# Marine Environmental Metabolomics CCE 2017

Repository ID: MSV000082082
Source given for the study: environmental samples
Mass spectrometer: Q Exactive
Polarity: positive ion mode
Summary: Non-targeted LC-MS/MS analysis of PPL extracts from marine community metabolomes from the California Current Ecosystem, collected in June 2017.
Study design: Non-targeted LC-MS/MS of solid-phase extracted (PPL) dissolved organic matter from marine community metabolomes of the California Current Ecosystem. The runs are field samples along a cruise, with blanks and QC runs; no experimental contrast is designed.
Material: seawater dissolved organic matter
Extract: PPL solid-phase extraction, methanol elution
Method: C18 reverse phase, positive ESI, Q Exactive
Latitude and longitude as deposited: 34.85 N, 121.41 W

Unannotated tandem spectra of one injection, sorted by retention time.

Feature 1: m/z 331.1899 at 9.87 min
157.1012; 16
173.0959; 16
229.1222; 18
253.1581; 18
257.1544; 21
271.1688; 28
285.1843; 30
299.1636; 18
313.1791; 31
331.1891; 100

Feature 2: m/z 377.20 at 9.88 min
95.0856; 88
109.1011; 73
197.1323; 100
239.1434; 76
243.1379; 68
285.1479; 85
299.1638; 77
315.2296; 71
317.1755; 86
345.1685; 83

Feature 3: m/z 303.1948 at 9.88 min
95.0856; 17
133.1014; 16
149.0593; 18
157.1014; 17
173.1324; 40
197.1328; 19
243.1385; 27
257.1902; 16
285.1847; 38
303.1946; 100

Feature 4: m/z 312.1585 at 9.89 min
86.0600; 10
112.0758; 35
131.0492; 7
141.0700; 14
169.0648; 36
197.0597; 16
199.0755; 18
227.0705; 100
294.2779; 13
312.1600; 30

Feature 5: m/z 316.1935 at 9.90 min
88.0758; 15
135.1167; 11
149.0596; 11
150.0631; 10
169.1047; 94
186.1312; 23
215.1104; 100
232.1369; 54
255.2320; 9
270.1881; 12

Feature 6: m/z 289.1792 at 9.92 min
145.1010; 27
159.1170; 25
169.1013; 26
173.0961; 27
187.1113; 29
215.1072; 29
229.1225; 45
229.1590; 33
271.1689; 83
289.1788; 100

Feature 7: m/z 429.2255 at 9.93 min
81.0702; 70
95.0854; 82
107.0855; 100
109.0647; 43
119.0854; 79
121.1011; 80
145.1015; 46
157.1013; 45
369.2069; 43
397.2017; 81

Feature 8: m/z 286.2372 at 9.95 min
83.0857; 7
95.0858; 12
109.1015; 8
121.1011; 6
135.1169; 9
191.1795; 14
208.2068; 15
209.1902; 6
227.2011; 24
254.2115; 100

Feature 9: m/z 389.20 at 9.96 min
91.0544; 87
95.0855; 68
107.0856; 58
119.0855; 68
297.1483; 62
329.1742; 73
353.1736; 57
357.1680; 100
357.2075; 55
371.2226; 90

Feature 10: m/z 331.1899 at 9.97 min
133.1013; 34
211.1120; 16
211.1483; 17
239.1436; 17
253.1582; 17
271.1687; 19
285.1847; 23
299.1642; 24
313.1791; 35
331.1897; 100

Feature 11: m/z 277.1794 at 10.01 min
147.0441; 71
165.0548; 100
203.1067; 21
221.1175; 46
259.1692; 6
277.1806; 4

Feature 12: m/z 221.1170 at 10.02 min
119.0855; 16
133.1015; 14
147.0442; 100
161.0963; 30
161.1326; 15
165.0548; 52
175.1483; 16
203.1069; 15
203.1432; 30
221.1169; 23

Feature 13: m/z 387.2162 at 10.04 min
81.0701; 10
95.0858; 10
121.1012; 10
123.0808; 9
133.1014; 11
135.0804; 9
309.1847; 11
355.1911; 14
369.2048; 13
387.2156; 100

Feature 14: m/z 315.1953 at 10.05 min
93.0699; 14
107.0856; 13
145.1014; 15
195.1167; 13
209.1325; 14
213.1274; 18
237.1276; 14
255.1386; 17
297.1849; 24
315.1951; 100

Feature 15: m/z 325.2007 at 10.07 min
111.0441; 5
153.0547; 9
181.0496; 5
181.1223; 3
191.1067; 5
209.1174; 100
237.1122; 77
269.1382; 15
293.1750; 6
325.2039; 3

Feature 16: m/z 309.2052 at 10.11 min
119.0856; 24
161.0963; 39
175.1118; 25
179.1070; 40
217.1223; 26
221.1165; 30
235.1325; 50
253.1434; 100
291.1949; 76
309.2034; 64

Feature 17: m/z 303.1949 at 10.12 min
121.1012; 100
163.1119; 29
171.1170; 24
173.0965; 24
191.1068; 39
243.1741; 33
257.1901; 41
275.2003; 37
285.1845; 19
303.1949; 61

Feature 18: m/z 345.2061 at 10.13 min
95.0854; 14
171.1169; 14
183.1169; 13
211.1116; 17
253.1585; 14
271.1693; 13
285.1844; 17
299.1998; 14
313.1791; 26
345.2060; 100

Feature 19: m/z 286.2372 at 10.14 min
128.1069; 42
156.1020; 100
174.1126; 17
227.1998; 4

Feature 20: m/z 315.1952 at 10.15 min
187.1120; 68
199.1127; 12
227.1432; 15
229.1956; 29
241.1218; 11
255.1382; 14
269.1931; 15
283.1695; 11
297.1843; 34
315.1953; 100

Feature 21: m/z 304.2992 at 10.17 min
91.0542; 44
212.2374; 25
304.2993; 100

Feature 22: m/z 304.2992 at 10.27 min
80.0497; 3
91.0543; 34
212.2374; 23
304.2994; 100

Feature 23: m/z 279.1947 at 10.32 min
119.0855; 4
131.0856; 4
145.1012; 26
159.1170; 24
191.1067; 16
201.1638; 26
205.1224; 10
219.1743; 6
247.1693; 100
279.1959; 3

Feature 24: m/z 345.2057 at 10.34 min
171.1165; 11
213.1272; 11
241.1223; 28
253.1589; 9
267.1727; 8
271.1686; 17
285.1848; 8
295.1694; 8
313.1789; 48
345.2046; 100

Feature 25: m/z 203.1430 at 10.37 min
119.0856; 2
143.0854; 1
145.1010; 1
157.1013; 6
159.1170; 1
161.0961; 1
161.1326; 2
170.1091; 12
185.1325; 29
203.1432; 100

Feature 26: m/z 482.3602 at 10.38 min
86.0965; 11
104.1070; 100
124.9998; 6
184.0734; 15
482.3604; 19

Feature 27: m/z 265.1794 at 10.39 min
93.0700; 14
95.0857; 21
109.1011; 57
119.0859; 15
121.1012; 12
123.1168; 23
151.0752; 12
215.1432; 13
233.1536; 100
265.1809; 12

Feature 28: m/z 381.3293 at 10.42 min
109.1009; 1
113.0165; 1
129.0477; 12
131.0270; 2
145.0429; 17
147.0222; 1
347.2871; 2
363.3194; 7
365.2992; 3
381.3297; 100

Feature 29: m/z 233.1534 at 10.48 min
109.0285; 100
111.0441; 4
123.1169; 6
151.1117; 4
217.1588; 2
233.1538; 85

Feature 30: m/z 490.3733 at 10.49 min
86.0966; 3
104.1070; 94
106.0499; 3
116.0344; 3
132.1020; 18
176.0556; 4
426.1418; 3
490.3737; 100

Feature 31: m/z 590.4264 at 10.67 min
85.1013; 17
87.0442; 16
89.0599; 100
121.0649; 28
133.0859; 69
165.0915; 18
177.1124; 19
247.2050; 22
291.2318; 38
573.4017; 19

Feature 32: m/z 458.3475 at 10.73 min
85.1013; 19
89.0599; 90
121.0650; 86
133.0860; 76
165.0912; 66
209.1178; 23
247.2057; 9
291.2314; 21
315.1805; 100
441.3204; 19

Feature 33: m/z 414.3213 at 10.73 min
85.1012; 18
89.0597; 39
93.0698; 5
121.0650; 62
133.0860; 26
165.0910; 40
209.1173; 9
271.1538; 100
396.4197; 11
397.2954; 9

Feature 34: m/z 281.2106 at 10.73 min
81.0700; 77
83.0857; 46
93.0699; 50
95.0855; 100
109.1013; 49
119.0857; 64
121.1013; 52
133.1012; 57
189.1639; 62
249.1853; 71

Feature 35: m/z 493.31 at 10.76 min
255.0841; 3
457.3291; 100
493.3076; 47

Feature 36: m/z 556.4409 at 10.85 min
85.1012; 15
87.0440; 5
89.0597; 100
117.0909; 6
133.0859; 59
177.1122; 19
257.2472; 9
371.2278; 6
447.3473; 5
539.4149; 9

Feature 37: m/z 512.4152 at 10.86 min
85.1012; 19
89.0597; 100
97.1012; 4
117.0908; 6
133.0859; 59
177.1122; 17
257.2474; 8
301.2740; 4
327.2016; 10
495.3885; 14

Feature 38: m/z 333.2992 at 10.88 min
85.1013; 62
89.0597; 100
99.1169; 3
107.0703; 7
133.0858; 22
151.0966; 60
221.1211; 2

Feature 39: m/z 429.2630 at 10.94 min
121.1015; 9
147.1167; 9
213.1637; 10
333.2202; 12
361.2156; 16
379.2276; 20
393.2426; 13
397.2390; 11
411.2520; 58
429.2621; 100

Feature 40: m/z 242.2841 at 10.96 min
85.1012; 12
91.9621; 1
137.9972; 1
200.2373; 2
242.2844; 100

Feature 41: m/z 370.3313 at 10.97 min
88.0758; 47
106.0863; 100
309.2785; 16
352.3196; 3
370.3287; 16

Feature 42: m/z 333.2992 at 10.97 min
85.1012; 31
89.0597; 100
95.0854; 2
104.9681; 4
107.0703; 5
107.0852; 3
122.9784; 3
133.0857; 18
151.0964; 58
320.9426; 2

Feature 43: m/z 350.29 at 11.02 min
85.1012; 13
87.0441; 6
89.0597; 34
103.0752; 4
107.0704; 9
117.0546; 100
119.0704; 3
133.0860; 7
151.0965; 40
179.0914; 21

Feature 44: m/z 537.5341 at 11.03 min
281.2947; 32
282.2787; 100
299.3049; 20
537.5350; 6

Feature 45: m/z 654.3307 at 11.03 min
177.0793; 6
203.0050; 5
337.0260; 38
393.0848; 10
469.1168; 11
498.3725; 6
516.7834; 7
525.1781; 55
581.2427; 99
637.3058; 100

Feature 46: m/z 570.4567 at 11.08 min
85.1013; 17
87.0442; 4
89.0598; 100
117.0906; 5
133.0859; 59
177.1122; 18
227.2007; 6
271.2625; 3
371.2273; 9
553.4294; 7

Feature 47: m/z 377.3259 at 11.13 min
85.1013; 15
89.0598; 100
107.0700; 5
133.0860; 37
151.0963; 5
156.1390; 4
177.1129; 4
195.1230; 19
308.7707; 4
377.3270; 6

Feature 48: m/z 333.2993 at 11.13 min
85.1014; 25
89.0598; 100
97.1013; 3
107.0707; 6
133.0857; 13
151.0967; 33

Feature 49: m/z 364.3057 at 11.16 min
85.1013; 24
89.0598; 100
107.0705; 5
117.0545; 4
133.0860; 39
151.0965; 96
161.0806; 4
179.0916; 14
319.2845; 35
347.2811; 11

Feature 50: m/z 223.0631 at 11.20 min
112.9664; 52
135.0802; 60
156.0216; 62
163.1123; 93
177.0915; 100
223.0646; 97

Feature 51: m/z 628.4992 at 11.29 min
83.0857; 8
85.1013; 21
87.0441; 7
89.0598; 100
97.1014; 7
117.0912; 10
133.0860; 59
177.1119; 17
285.2785; 6
611.4725; 7

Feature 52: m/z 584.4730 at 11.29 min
85.1013; 14
87.0442; 4
89.0598; 100
117.0909; 6
133.0860; 58
177.1123; 20
285.2791; 8
329.3058; 5
371.2278; 6
567.4458; 10

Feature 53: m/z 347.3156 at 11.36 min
85.1014; 16
89.0598; 100
107.0706; 7
133.0860; 18
151.0967; 33

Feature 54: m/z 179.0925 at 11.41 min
95.0604; 22
96.0555; 3
97.0397; 2
110.0715; 4
120.0557; 6
137.0822; 100
138.0664; 3
138.1026; 2
179.0929; 19

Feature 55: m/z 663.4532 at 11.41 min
327.0777; 32
383.1410; 51
439.2034; 67
495.2659; 100
551.3282; 41
607.3911; 28
663.4542; 6

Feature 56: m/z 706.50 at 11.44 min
327.0772; 14
383.1413; 34
439.2032; 63
495.2660; 100
551.3280; 49
607.3918; 48
663.4545; 29

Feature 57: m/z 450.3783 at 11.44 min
81.0702; 4
95.0854; 6
109.1012; 4
245.2270; 6
263.2366; 4
283.2627; 100
287.2364; 5
305.2469; 38
322.2742; 11
337.2731; 21

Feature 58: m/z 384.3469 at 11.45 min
81.0700; 23
83.0856; 33
95.0857; 32
97.1012; 35
109.1013; 16
111.1168; 21
135.1165; 23
303.3038; 31
321.3144; 35
338.3416; 100

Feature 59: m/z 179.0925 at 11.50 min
95.0604; 25
96.0556; 4
110.0713; 2
120.0557; 7
137.0821; 100
138.0667; 3
161.0826; 3
179.0927; 16

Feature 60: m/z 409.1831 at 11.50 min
89.0418; 4
116.0528; 69
172.1155; 100
204.0877; 22
